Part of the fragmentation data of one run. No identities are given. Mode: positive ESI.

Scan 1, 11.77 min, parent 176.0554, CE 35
158.0360:100 130.1397:14

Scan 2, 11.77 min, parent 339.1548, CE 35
322.2382:52 321.3340:4 177.0266:69 160.1888:100

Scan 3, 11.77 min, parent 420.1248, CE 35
410.8023:37 408.1498:60 406.9691:15 403.4591:23 402.1020:62 398.0115:21 396.3718:100 392.1213:29 374.1531:30 372.3902:12 360.1422:28 351.8530:35 347.2763:31 346.2762:12 340.8644:17 335.1184:32 329.8826:25 313.8214:13 289.1761:13 261.2064:12 244.9292:19 241.1645:30

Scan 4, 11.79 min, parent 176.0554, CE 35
158.0475:100 130.1789:15

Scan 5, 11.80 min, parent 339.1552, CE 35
322.1002:53 177.0659:66 160.0950:100

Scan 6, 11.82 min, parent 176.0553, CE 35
158.0045:100 130.0125:16

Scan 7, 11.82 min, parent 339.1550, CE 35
322.0598:55 177.0758:69 160.0820:100

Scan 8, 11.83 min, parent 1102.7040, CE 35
1084.4794:42 1044.1914:36 989.1897:4 971.4430:6 893.2858:16 892.3864:8 835.2223:6 746.2063:4 666.2679:100 665.3306:79 648.3483:28 647.2556:21 632.4307:5 608.3680:9 607.4500:7 599.2997:4 515.3998:3 505.1851:4 486.2906:12 485.2715:17 391.3082:4 339.0278:4

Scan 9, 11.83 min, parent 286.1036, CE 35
270.8353:12 268.0831:64 267.1601:8 257.0913:8 255.9050:12 247.7744:8 246.7462:11 245.7703:12 245.1259:20 244.1322:37 243.1162:13 241.9006:90 240.1192:100 230.0992:12 225.1461:11 212.0464:13 198.1266:13 173.9717:31 156.0637:10 155.1026:7 148.1422:9 124.0207:17

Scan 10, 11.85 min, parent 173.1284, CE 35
164.1870:30 161.0446:11 156.1485:33 155.1488:100 149.8803:12 145.1503:55 143.0989:44 141.1149:4 132.1669:78 117.1589:15 113.1278:9 112.1312:5 100.0769:5 97.0114:5 79.0203:4 77.0709:4 72.0327:4 59.0889:19

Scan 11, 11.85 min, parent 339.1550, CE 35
322.0526:55 177.0965:69 160.1096:100

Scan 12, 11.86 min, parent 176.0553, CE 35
158.0251:100 130.1662:14

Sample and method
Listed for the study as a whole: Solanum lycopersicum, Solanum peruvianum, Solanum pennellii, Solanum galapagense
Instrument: LTQ-FT (Thermo Fisher Scientific)
Run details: organism: Solanum peruvianum; cultivar: LA0372; tissue: fruit
Dataset: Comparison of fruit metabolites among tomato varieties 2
